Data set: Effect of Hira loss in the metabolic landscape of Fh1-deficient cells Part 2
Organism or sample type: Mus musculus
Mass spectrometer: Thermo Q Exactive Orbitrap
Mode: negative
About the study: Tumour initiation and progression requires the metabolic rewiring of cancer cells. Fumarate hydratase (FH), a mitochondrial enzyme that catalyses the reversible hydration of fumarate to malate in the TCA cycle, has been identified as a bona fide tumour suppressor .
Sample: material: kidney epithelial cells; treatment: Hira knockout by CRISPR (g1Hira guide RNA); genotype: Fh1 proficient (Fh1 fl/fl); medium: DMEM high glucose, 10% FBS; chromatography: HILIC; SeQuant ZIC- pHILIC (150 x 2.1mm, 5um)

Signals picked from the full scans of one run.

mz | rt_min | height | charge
251.962 | 13.75 | 2.9e5 | -
158.925 | 13.75 | 7.0e4 | -
78.959 | 13.77 | 6.2e5 | -
154.966 | 13.77 | 5.8e5 | -
602.922 | 13.77 | 4.9e5 | -
87.009 | 13.77 | 4.4e5 | -
402.995 | 13.77 | 3.6e5 | 1
504.946 | 13.77 | 1.6e5 | -
372.985 | 13.77 | 1.3e5 | -
290.968 | 13.77 | 1.2e5 | -
149.044 | 13.77 | 8.8e4 | -
493.947 | 13.77 | 8.1e4 | -
624.901 | 13.77 | 7.2e4 | -
84.009 | 13.79 | 7.2e5 | -
442.017 | 13.79 | 6.7e5 | 1
96.009 | 13.79 | 3.7e5 | -
700.894 | 13.79 | 2.0e5 | -
722.878 | 13.79 | 1.1e5 | -
197.895 | 13.81 | 2.2e5 | 1
282.962 | 13.84 | 1.2e5 | -
624.890 | 13.84 | 7.3e4 | -
604.071 | 13.86 | 2.8e5 | 1
288.987 | 13.86 | 1.4e5 | -
334.880 | 13.86 | 1.2e5 | -
264.161 | 13.86 | 7.1e4 | -
275.018 | 13.88 | 2.0e5 | -
87.009 | 13.90 | 4.7e5 | -
406.035 | 13.90 | 9.2e4 | -
404.054 | 13.90 | 7.9e4 | -
191.010 | 13.92 | 1.1e5 | -
377.013 | 13.92 | 8.4e4 | -
98.025 | 13.98 | 7.5e5 | -
191.011 | 13.98 | 1.5e5 | -
205.035 | 13.98 | 9.1e4 | -
97.041 | 13.98 | 8.9e4 | -
141.056 | 13.98 | 7.7e4 | -
96.966 | 13.98 | 6.9e4 | -
292.924 | 14.00 | 5.9e5 | -
78.959 | 14.00 | 5.9e5 | -
241.217 | 14.00 | 6.9e4 | -
89.025 | 14.03 | 9.4e5 | -
85.030 | 14.03 | 4.2e5 | -
254.913 | 14.05 | 2.8e5 | -
370.021 | 14.05 | 9.9e4 | -
601.939 | 14.07 | 1.2e5 | -
532.843 | 14.11 | 9.7e4 | -
84.009 | 14.13 | 7.5e5 | -
117.019 | 14.13 | 7.1e5 | -
579.955 | 14.13 | 1.7e5 | -
98.025 | 14.15 | 7.4e5 | -
422.088 | 14.15 | 2.4e5 | -
503.945 | 14.15 | 1.3e5 | -
699.914 | 14.15 | 8.8e4 | -
173.009 | 14.19 | 5.2e5 | 1
251.470 | 14.19 | 1.5e5 | -
101.024 | 14.22 | 4.3e5 | -
136.040 | 14.22 | 8.0e4 | -
75.009 | 14.24 | 3.4e5 | -
191.027 | 14.24 | 1.3e5 | -
503.961 | 14.26 | 7.0e4 | -
116.929 | 14.28 | 5.1e5 | -
219.186 | 14.32 | 1.1e5 | -
147.030 | 14.36 | 3.1e5 | -
434.865 | 14.36 | 1.2e5 | -
96.960 | 14.38 | 8.4e5 | -
112.052 | 14.38 | 3.6e5 | -
601.010 | 14.38 | 2.7e5 | 1
720.970 | 14.38 | 7.6e4 | -
698.988 | 14.41 | 2.3e5 | 1
622.992 | 14.41 | 1.0e5 | -
796.964 | 14.41 | 9.9e4 | -
289.010 | 14.43 | 7.6e4 | -
98.025 | 14.45 | 7.3e5 | -
87.009 | 14.47 | 4.5e5 | -
129.019 | 14.47 | 2.4e5 | -
116.929 | 14.49 | 6.8e5 | -
80.965 | 14.49 | 2.7e5 | -
78.959 | 14.51 | 4.1e5 | -
96.009 | 14.51 | 3.2e5 | -
219.167 | 14.51 | 7.1e4 | -
85.030 | 14.53 | 4.5e5 | -
198.918 | 14.53 | 1.4e5 | -
456.847 | 14.53 | 7.3e4 | -
129.056 | 14.55 | 3.8e5 | -
136.962 | 14.55 | 1.0e5 | -
339.993 | 14.57 | 7.2e4 | -
98.967 | 14.59 | 2.5e5 | -
428.017 | 14.59 | 9.3e4 | -
94.030 | 14.62 | 9.9e4 | -
360.971 | 14.62 | 7.5e4 | -
338.989 | 14.64 | 7.7e5 | -
87.009 | 14.64 | 4.5e5 | -
85.030 | 14.64 | 4.4e5 | -
73.030 | 14.66 | 8.4e5 | -
96.960 | 14.66 | 4.6e5 | -
191.011 | 14.68 | 1.2e5 | -
274.873 | 14.72 | 1.7e5 | -
220.900 | 14.72 | 1.2e5 | -
191.012 | 14.72 | 1.0e5 | -
191.047 | 14.72 | 7.0e4 | -
